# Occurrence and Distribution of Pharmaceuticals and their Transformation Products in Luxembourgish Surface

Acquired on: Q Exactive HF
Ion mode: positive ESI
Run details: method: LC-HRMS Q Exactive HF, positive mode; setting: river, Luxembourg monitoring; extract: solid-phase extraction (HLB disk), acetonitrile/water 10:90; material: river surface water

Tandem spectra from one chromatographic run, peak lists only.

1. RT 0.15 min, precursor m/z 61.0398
<pre>
61.0109,0.254
61.0286,0.204
61.0399,1.000
61.0650,0.201
61.0844,0.223
</pre>

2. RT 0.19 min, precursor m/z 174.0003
<pre>
116.9663,0.165
117.9662,0.051
130.9820,0.097
131.9534,0.076
131.9817,0.070
132.0810,0.035
144.9976,0.031
145.9970,0.073
157.9985,0.036
159.0133,0.138
159.9849,0.121
160.0140,1.000
</pre>

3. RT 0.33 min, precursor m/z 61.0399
<pre>
59.9515,0.006
61.0109,0.255
61.0287,0.230
61.0399,1.000
61.0650,0.209
61.0843,0.206
</pre>

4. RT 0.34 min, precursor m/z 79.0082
<pre>
61.0108,0.340
62.0187,0.082
62.9901,0.038
63.9979,1.000
</pre>

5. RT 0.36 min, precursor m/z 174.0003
<pre>
116.9663,0.149
117.9663,0.056
130.9820,0.100
131.9535,0.067
131.9817,0.079
132.0809,0.046
144.9977,0.034
145.9971,0.085
157.9970,0.052
159.0134,0.150
159.9850,0.112
160.0138,1.000
</pre>

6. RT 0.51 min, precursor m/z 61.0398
<pre>
61.0109,0.247
61.0286,0.218
61.0399,1.000
61.0650,0.195
61.0781,0.028
61.0844,0.214
</pre>

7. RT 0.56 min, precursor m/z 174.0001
<pre>
116.9663,0.138
117.9662,0.052
130.9820,0.081
131.9534,0.064
131.9816,0.077
132.0809,0.059
144.9977,0.030
145.9970,0.077
157.9970,0.050
159.0134,0.152
159.9849,0.103
160.0139,1.000
</pre>

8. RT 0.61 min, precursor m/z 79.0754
<pre>
61.0108,0.347
62.0187,0.083
62.9901,0.038
63.9979,1.000
</pre>

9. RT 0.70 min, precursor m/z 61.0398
<pre>
61.0109,0.210
61.0287,0.239
61.0399,1.000
61.0650,0.211
61.0780,0.030
61.0844,0.180
</pre>

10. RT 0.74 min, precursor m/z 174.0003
<pre>
116.9664,0.143
117.9663,0.056
130.9821,0.087
131.9535,0.060
131.9818,0.079
132.0810,0.062
144.9977,0.033
145.9970,0.068
157.9971,0.049
159.0134,0.140
159.9850,0.097
160.0139,1.000
</pre>

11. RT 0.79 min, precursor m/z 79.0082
<pre>
61.0108,0.341
62.0187,0.083
62.9901,0.035
63.9979,1.000
</pre>

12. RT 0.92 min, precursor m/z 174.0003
<pre>
116.9664,0.149
117.9663,0.052
130.9820,0.091
131.9535,0.069
131.9817,0.080
132.0809,0.056
144.9977,0.031
145.9971,0.078
157.9969,0.047
159.0134,0.148
159.9849,0.112
160.0139,1.000
</pre>

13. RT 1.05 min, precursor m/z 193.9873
<pre>
58.0653,0.422
97.1014,0.532
98.0605,0.459
135.0443,1.000
138.1281,0.503
149.0599,0.639
152.1070,0.600
166.1230,0.984
176.1075,0.471
</pre>

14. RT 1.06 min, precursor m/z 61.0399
<pre>
61.0109,0.189
61.0287,0.238
61.0399,1.000
61.0650,0.240
61.0844,0.194
</pre>

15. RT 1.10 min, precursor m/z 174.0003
<pre>
116.9663,0.150
117.9662,0.053
130.9820,0.089
131.9534,0.079
131.9817,0.071
132.0810,0.041
144.9976,0.033
145.9971,0.077
157.9969,0.047
159.0134,0.151
159.9850,0.121
160.0139,1.000
</pre>

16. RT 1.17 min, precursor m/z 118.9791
<pre>
56.9425,0.034
72.9373,0.062
90.9479,0.082
91.0544,1.000
102.9480,0.032
104.9636,0.143
117.0699,0.039
</pre>

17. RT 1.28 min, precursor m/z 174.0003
<pre>
116.9663,0.154
117.9663,0.059
130.9820,0.087
131.9534,0.071
131.9817,0.073
132.0809,0.047
144.9977,0.034
145.9971,0.073
157.9969,0.048
159.0134,0.154
159.9849,0.115
160.0139,1.000
</pre>

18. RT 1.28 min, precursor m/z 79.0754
<pre>
61.0108,0.340
62.0187,0.084
62.9901,0.037
63.9979,1.000
</pre>

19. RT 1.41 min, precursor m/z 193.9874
<pre>
58.0655,0.440
97.1013,0.354
98.0602,0.324
124.1124,0.462
135.0442,0.803
138.1281,1.000
149.0594,0.378
152.1069,0.492
166.1226,0.993
170.0420,0.331
</pre>

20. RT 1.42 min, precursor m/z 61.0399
<pre>
61.0109,0.165
61.0287,0.254
61.0399,1.000
61.0651,0.203
61.0844,0.146
</pre>

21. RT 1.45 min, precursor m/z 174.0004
<pre>
116.9664,0.177
117.9663,0.058
130.9821,0.097
131.9535,0.085
131.9817,0.077
132.0809,0.051
144.9977,0.036
145.9971,0.076
157.9971,0.050
159.0134,0.144
159.9850,0.152
160.0138,1.000
</pre>

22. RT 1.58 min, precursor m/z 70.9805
<pre>
56.9651,1.000
70.9806,0.459
</pre>

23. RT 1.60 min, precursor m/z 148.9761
<pre>
60.9872,0.199
84.9598,0.938
89.8609,0.225
121.0286,1.000
129.9862,0.238
146.0069,0.199
147.0035,0.240
</pre>

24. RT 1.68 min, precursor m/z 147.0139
<pre>
56.9651,0.082
84.9599,1.000
100.9912,0.044
102.9705,0.160
119.0018,0.112
120.9810,0.040
137.0122,0.091
</pre>

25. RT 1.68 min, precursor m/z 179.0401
<pre>
56.9650,0.036
84.9599,0.951
100.9912,0.073
102.9704,0.137
105.0035,0.065
119.0017,0.171
119.0191,0.211
120.9811,0.034
132.9029,0.032
132.9984,0.092
133.0347,0.034
137.0120,0.277
137.0296,0.054
146.9966,0.537
147.0254,0.040
151.0090,0.094
155.0225,0.120
160.9610,0.053
161.0298,0.079
165.0070,1.000
</pre>

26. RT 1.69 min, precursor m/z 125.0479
<pre>
70.9799,0.065
88.9528,1.000
88.9904,0.183
92.9498,0.163
106.9635,0.104
107.0010,0.214
111.0235,0.034
</pre>

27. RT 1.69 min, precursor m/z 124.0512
<pre>
69.9831,0.088
87.9561,0.222
87.9937,0.376
106.0042,1.000
120.0201,0.063
</pre>

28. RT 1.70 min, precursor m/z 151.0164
<pre>
68.9823,0.175
86.9559,0.036
86.9928,0.165
101.0085,0.361
105.0034,0.083
119.0191,1.000
132.9028,0.040
137.0296,0.121
</pre>

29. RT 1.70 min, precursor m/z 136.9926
<pre>
68.9823,0.095
81.0701,0.041
84.9598,0.114
86.9559,0.251
86.9641,0.157
86.9929,0.212
91.0243,0.033
95.0857,0.054
101.0086,0.079
104.9666,0.052
104.9748,0.030
105.0035,0.526
119.0191,1.000
123.0140,0.108
133.0348,0.031
</pre>

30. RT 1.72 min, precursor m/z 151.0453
<pre>
68.9823,0.181
86.9559,0.034
86.9928,0.160
101.0085,0.382
105.0035,0.075
119.0191,1.000
132.9029,0.048
137.0297,0.115
</pre>

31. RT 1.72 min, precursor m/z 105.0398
<pre>
58.9981,0.039
68.9823,1.000
70.9979,0.074
86.9560,0.068
86.9641,0.044
86.9929,0.970
89.0085,0.035
91.0242,0.041
</pre>

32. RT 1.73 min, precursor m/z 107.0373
<pre>
56.9651,0.924
60.9579,0.132
60.9956,0.031
70.9800,0.750
72.9955,0.059
75.0110,0.039
88.9528,1.000
88.9905,0.594
91.0544,0.033
93.0217,0.033
</pre>

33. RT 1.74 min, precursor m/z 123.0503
<pre>
68.9823,0.427
84.9599,0.090
86.9560,0.206
86.9641,0.132
86.9929,1.000
105.0035,0.959
119.0193,0.036
</pre>

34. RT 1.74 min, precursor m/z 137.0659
<pre>
68.9823,0.294
84.9600,0.146
86.9559,0.265
86.9642,0.129
86.9929,0.303
91.1130,0.051
95.9124,0.055
101.0087,0.179
105.0035,0.218
119.0191,1.000
129.0294,0.043
</pre>

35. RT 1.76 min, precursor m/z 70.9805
<pre>
56.9651,1.000
70.9806,0.851
</pre>

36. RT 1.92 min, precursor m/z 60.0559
<pre>
60.0448,0.141
60.0559,1.000
60.0810,0.641
</pre>

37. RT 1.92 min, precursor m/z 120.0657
<pre>
56.0498,0.244
58.0654,0.225
65.0388,0.031
74.0602,1.000
84.0810,0.125
92.0497,0.054
102.0552,0.055
102.0915,0.183
</pre>

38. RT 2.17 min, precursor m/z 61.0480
<pre>
61.0110,0.018
61.0401,0.255
61.0417,0.155
61.0480,1.000
61.0843,0.015
</pre>

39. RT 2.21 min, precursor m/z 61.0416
<pre>
61.0110,0.024
61.0401,0.203
61.0417,0.153
61.0479,1.000
61.0843,0.021
</pre>

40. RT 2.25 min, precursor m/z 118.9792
<pre>
56.9425,0.038
72.9372,0.043
79.0544,0.035
90.9479,0.073
91.0544,1.000
104.9635,0.102
105.0036,0.051
117.0701,0.038
</pre>

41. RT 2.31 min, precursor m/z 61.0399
<pre>
61.0109,0.113
61.0400,0.490
61.0416,0.163
61.0480,1.000
61.0843,0.053
</pre>

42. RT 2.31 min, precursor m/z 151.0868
<pre>
56.9425,0.019
72.9372,0.039
74.9529,0.018
86.9529,0.020
88.9686,0.059
90.9479,0.126
102.9479,0.042
104.9635,0.582
105.0035,0.026
108.9585,0.038
118.9792,0.094
119.0191,0.110
122.9740,0.269
136.9897,0.128
137.0296,0.031
151.0868,1.000
</pre>

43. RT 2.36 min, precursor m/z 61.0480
<pre>
61.0109,0.123
61.0287,0.193
61.0399,0.771
61.0416,0.145
61.0480,1.000
61.0650,0.128
61.0844,0.099
</pre>

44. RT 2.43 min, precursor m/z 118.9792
<pre>
56.9424,0.041
72.9373,0.031
90.9479,0.066
91.0544,1.000
92.0497,0.038
104.9635,0.112
105.0035,0.042
117.0700,0.036
</pre>

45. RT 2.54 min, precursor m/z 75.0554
<pre>
56.9651,0.040
57.0451,0.198
57.0531,0.319
58.0290,0.524
58.0371,0.099
58.0529,0.026
75.0554,1.000
</pre>

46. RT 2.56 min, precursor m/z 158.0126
<pre>
58.0655,0.039
84.9599,1.000
102.0915,0.055
102.9705,0.153
111.9685,0.082
115.9702,0.065
120.9811,0.052
129.9793,0.042
129.9859,0.144
144.0017,0.177
156.0013,0.042
</pre>

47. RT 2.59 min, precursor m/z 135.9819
<pre>
83.0607,0.334
91.0543,1.000
108.0445,0.309
108.0809,0.466
109.0108,0.364
109.0762,0.276
118.0653,0.462
119.0605,0.428
121.9662,0.713
</pre>

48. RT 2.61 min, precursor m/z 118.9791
<pre>
79.0544,0.035
91.0544,1.000
104.9636,0.041
117.0701,0.036
</pre>

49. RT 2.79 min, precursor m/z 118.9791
<pre>
56.9425,0.035
72.9373,0.043
90.9478,0.066
91.0544,1.000
104.9637,0.101
105.0036,0.033
117.0699,0.049
</pre>

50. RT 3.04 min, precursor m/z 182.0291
<pre>
116.9662,0.048
130.9819,0.063
136.0760,0.083
144.9976,0.067
150.0269,0.037
156.9978,0.042
159.0134,1.000
164.0708,0.034
164.1071,0.044
</pre>

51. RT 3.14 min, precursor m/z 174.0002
<pre>
116.9663,0.157
117.9662,0.054
130.9820,0.085
131.9534,0.078
131.9816,0.074
132.0810,0.079
144.9977,0.033
145.9971,0.085
157.9968,0.047
159.0134,0.151
159.9849,0.117
160.0136,1.000
</pre>

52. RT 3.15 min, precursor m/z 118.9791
<pre>
56.9425,0.037
72.9373,0.042
90.9479,0.076
91.0544,1.000
104.9635,0.115
105.0034,0.034
117.0700,0.033
</pre>

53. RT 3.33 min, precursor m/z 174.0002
<pre>
116.9664,0.174
117.9662,0.061
130.9821,0.109
131.9535,0.087
131.9818,0.078
132.0809,0.068
144.9978,0.030
145.9971,0.081
157.9970,0.053
159.0134,0.161
159.9849,0.147
160.0136,1.000
</pre>

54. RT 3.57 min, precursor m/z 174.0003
<pre>
116.9663,0.179
117.9663,0.053
130.9820,0.098
131.9535,0.095
131.9817,0.082
132.0809,0.054
144.9977,0.036
145.9971,0.079
157.9968,0.047
159.0134,0.155
159.9849,0.153
160.0136,1.000
</pre>

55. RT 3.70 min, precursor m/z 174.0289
<pre>
116.9664,0.195
117.9663,0.057
130.9821,0.107
131.9535,0.094
131.9818,0.083
132.0810,0.068
144.9977,0.037
145.9971,0.080
157.9971,0.050
159.0135,0.161
159.9850,0.142
160.0137,1.000
174.0286,0.031
</pre>

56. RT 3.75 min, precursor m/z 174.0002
<pre>
116.9663,0.180
117.9663,0.058
130.9820,0.095
131.9535,0.080
131.9817,0.085
132.0810,0.076
144.9977,0.036
145.9970,0.083
157.9970,0.050
159.0134,0.139
159.9849,0.126
160.0137,1.000
</pre>

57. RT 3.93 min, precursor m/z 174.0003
<pre>
116.9664,0.156
117.9663,0.052
130.9821,0.089
131.9535,0.077
131.9817,0.072
132.0810,0.070
144.9976,0.031
145.9971,0.082
157.9971,0.053
159.0134,0.156
159.9850,0.114
160.0137,1.000
</pre>

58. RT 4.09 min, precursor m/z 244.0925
<pre>
180.0635,0.208
181.0663,1.000
197.0900,0.044
198.0935,0.264
</pre>

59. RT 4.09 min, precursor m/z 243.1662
<pre>
180.0632,1.000
197.0899,0.278
</pre>

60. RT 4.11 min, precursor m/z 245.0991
<pre>
180.0634,1.000
181.0668,0.305
182.0691,0.972
197.0900,0.274
198.0937,0.052
199.0961,0.231
245.1004,0.234
</pre>

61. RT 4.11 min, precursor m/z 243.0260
<pre>
180.0631,1.000
197.0898,0.287
</pre>

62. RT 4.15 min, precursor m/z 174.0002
<pre>
116.9664,0.167
117.9663,0.062
130.9821,0.094
131.9535,0.073
131.9818,0.077
132.0810,0.079
144.9978,0.034
145.9971,0.084
157.9969,0.052
159.0135,0.174
159.9849,0.114
160.0136,1.000
</pre>

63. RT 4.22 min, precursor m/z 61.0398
<pre>
61.0109,0.179
61.0287,0.283
61.0399,1.000
61.0480,0.147
61.0650,0.225
61.0844,0.189
</pre>
